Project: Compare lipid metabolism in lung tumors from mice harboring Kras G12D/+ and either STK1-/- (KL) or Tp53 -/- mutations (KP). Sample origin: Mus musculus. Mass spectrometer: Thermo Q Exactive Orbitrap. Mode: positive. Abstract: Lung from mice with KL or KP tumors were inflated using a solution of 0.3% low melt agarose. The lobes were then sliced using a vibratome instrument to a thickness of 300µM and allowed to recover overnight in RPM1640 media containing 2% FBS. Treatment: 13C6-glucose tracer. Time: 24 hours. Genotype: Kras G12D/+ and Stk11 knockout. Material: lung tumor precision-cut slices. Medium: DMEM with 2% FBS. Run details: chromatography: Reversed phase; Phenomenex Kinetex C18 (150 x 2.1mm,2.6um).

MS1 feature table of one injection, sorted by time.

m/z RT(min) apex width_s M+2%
736.511 10.33 2.2e6 7 -
719.484 10.33 1.4e6 8 11
873.536 10.33 1.1e6 5 -
816.574 10.33 8.4e5 7 13
837.515 10.33 6.9e5 5 -
895.518 10.33 6.7e5 11 -
571.471 10.33 6.5e5 13 -
889.497 10.34 3.8e6 6 19
860.542 10.36 5.5e6 5 -
653.485 10.36 3.3e6 6 27
855.525 10.36 2.0e6 6 -
536.466 10.36 1.4e6 6 14
659.505 10.36 1.1e6 6 94
663.518 10.36 1.0e6 6 77
657.498 10.36 8.2e5 5 -
667.532 10.36 7.2e5 6 60
825.505 10.37 6.1e6 5 16
843.517 10.37 3.1e6 5 -
650.475 10.37 2.5e6 6 23
831.525 10.37 1.2e6 5 9
866.562 10.37 1.0e6 6 15
753.573 10.37 8.9e5 5 19
775.556 10.37 8.3e5 6 -
807.495 10.38 1.9e6 5 14
865.498 10.38 1.9e6 6 -
988.940 10.38 1.1e6 13 25
752.506 10.38 1.0e6 6 -
590.195 10.38 8.4e5 5 -
836.542 10.39 6.8e6 6 -
783.495 10.39 3.4e6 5 13
841.498 10.39 3.1e6 6 -
842.562 10.39 1.1e6 5 -
756.516 10.39 9.4e5 7 -
590.478 10.39 7.0e5 6 -
850.540 10.39 6.5e5 9 -
750.564 10.39 6.5e5 5 -
819.516 10.40 4.2e6 5 14
807.525 10.40 1.2e6 5 16
547.519 10.40 1.3e6 5 -
992.738 10.40 1.0e6 7 23
788.543 10.42 1.1e6 6 -
753.506 10.43 1.9e6 6 15
621.487 10.43 1.2e6 8 -
735.495 10.43 1.1e6 4 -
793.499 10.43 1.0e6 6 -
771.516 10.44 9.6e5 6 -
934.639 10.44 6.3e5 5 -
540.503 10.45 4.2e6 5 7
810.527 10.45 1.1e6 6 -
673.527 10.46 2.2e6 6 10
729.543 10.46 1.3e6 5 8
776.579 10.46 7.1e5 10 -
745.501 10.47 5.3e6 6 11
632.464 10.47 3.9e6 6 14
874.543 10.47 3.6e6 5 -
767.482 10.47 3.1e6 6 -
857.517 10.47 2.8e6 5 16
600.497 10.47 1.5e6 6 8
879.498 10.47 1.0e6 5 -
635.474 10.47 8.9e5 6 60
599.493 10.47 7.1e5 4 -
748.548 10.48 3.4e6 9 -
576.497 10.48 1.9e6 6 7
891.514 10.48 9.6e5 5 -
768.547 10.48 8.4e5 5 -
1225.741 10.48 6.5e5 7 -
948.558 10.48 6.1e5 5 19
886.560 10.49 2.5e6 6 -
833.513 10.49 7.7e5 6 18
851.521 10.50 2.3e6 5 19
927.569 10.51 1.1e6 5 17
924.559 10.51 1.0e6 5 24
650.513 10.51 8.9e5 5 -
862.556 10.51 8.5e5 19 -
594.449 10.52 6.4e5 6 -
881.516 10.52 6.2e5 6 -
907.533 10.52 6.0e5 4 -
673.588 10.53 8.3e5 16 -
903.569 10.54 1.2e6 6 18
695.502 10.54 6.3e5 5 -
876.559 10.54 1.6e6 5 17
879.569 10.54 7.3e5 5 -
678.507 10.54 6.4e5 4 -
712.511 10.55 5.0e6 5 10
717.467 10.55 2.1e6 5 -
701.505 10.55 1.1e6 4 -
859.532 10.55 1.1e6 6 -
550.562 10.55 7.6e5 5 -
533.505 10.55 7.5e5 5 -
695.485 10.56 3.7e6 5 13
538.521 10.56 1.8e6 5 -
718.531 10.56 1.7e6 5 15
536.515 10.56 1.6e6 5 -
534.508 10.56 1.4e6 5 -
540.528 10.56 1.3e6 5 -
532.501 10.56 1.1e6 5 -
530.495 10.56 7.9e5 5 -
546.548 10.56 7.1e5 5 -
531.498 10.56 7.0e5 5 -
529.491 10.56 6.7e5 4 -
